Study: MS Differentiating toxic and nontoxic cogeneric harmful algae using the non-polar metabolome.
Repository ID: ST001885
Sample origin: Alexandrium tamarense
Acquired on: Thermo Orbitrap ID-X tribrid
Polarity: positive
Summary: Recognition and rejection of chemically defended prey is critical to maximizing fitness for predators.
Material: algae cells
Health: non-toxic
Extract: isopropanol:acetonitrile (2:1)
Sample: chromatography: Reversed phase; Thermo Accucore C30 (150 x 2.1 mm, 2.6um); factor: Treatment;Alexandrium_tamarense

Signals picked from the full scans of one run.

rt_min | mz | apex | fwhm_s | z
2.44 | 740.552 | 4.8e5 | 4 | 1
2.44 | 587.865 | 4.1e5 | 3 | 2
2.44 | 209.154 | 3.9e5 | 3 | -
2.44 | 362.303 | 3.1e5 | 4 | -
2.45 | 937.557 | 2.6e6 | 3 | 1
2.45 | 932.601 | 2.2e6 | 3 | 1
2.45 | 364.342 | 1.6e6 | 3 | 1
2.45 | 347.316 | 1.4e6 | 3 | 1
2.45 | 778.502 | 1.0e6 | 3 | 1
2.45 | 338.342 | 1.0e6 | 12 | -
2.45 | 543.387 | 7.0e5 | 2 | -
2.45 | 901.602 | 6.9e5 | 4 | -
2.45 | 774.552 | 5.3e5 | 3 | 1
2.45 | 706.431 | 5.0e5 | 3 | -
2.45 | 829.542 | 4.7e5 | 3 | -
2.45 | 536.850 | 3.6e5 | 2 | 2
2.46 | 642.515 | 2.3e6 | 3 | 1
2.46 | 798.573 | 1.4e6 | 6 | 1
2.46 | 538.431 | 1.3e6 | 3 | 1
2.46 | 430.353 | 6.1e5 | 3 | 1
2.46 | 392.373 | 5.1e5 | 3 | -
2.46 | 882.586 | 3.4e5 | 4 | 1
2.46 | 734.463 | 3.1e5 | 3 | -
2.47 | 802.583 | 2.2e6 | 6 | 1
2.47 | 818.578 | 2.1e6 | 6 | 1
2.47 | 778.526 | 1.3e6 | 3 | 1
2.47 | 728.425 | 7.0e5 | 3 | 1
2.47 | 960.633 | 6.3e5 | 3 | 1
2.47 | 303.289 | 4.5e5 | 3 | -
2.47 | 499.361 | 4.4e5 | 3 | -
2.47 | 901.623 | 3.1e5 | 2 | -
2.48 | 598.489 | 2.7e6 | 3 | 1
2.48 | 926.635 | 1.7e6 | 4 | 1
2.48 | 866.578 | 1.1e6 | 4 | 1
2.48 | 494.405 | 9.9e5 | 3 | 1
2.48 | 696.526 | 9.0e5 | 4 | 1
2.48 | 742.526 | 8.0e5 | 3 | 1
2.48 | 978.667 | 6.2e5 | 3 | 1
2.48 | 429.405 | 5.0e5 | 8 | 1
2.48 | 681.434 | 4.2e5 | 3 | 1
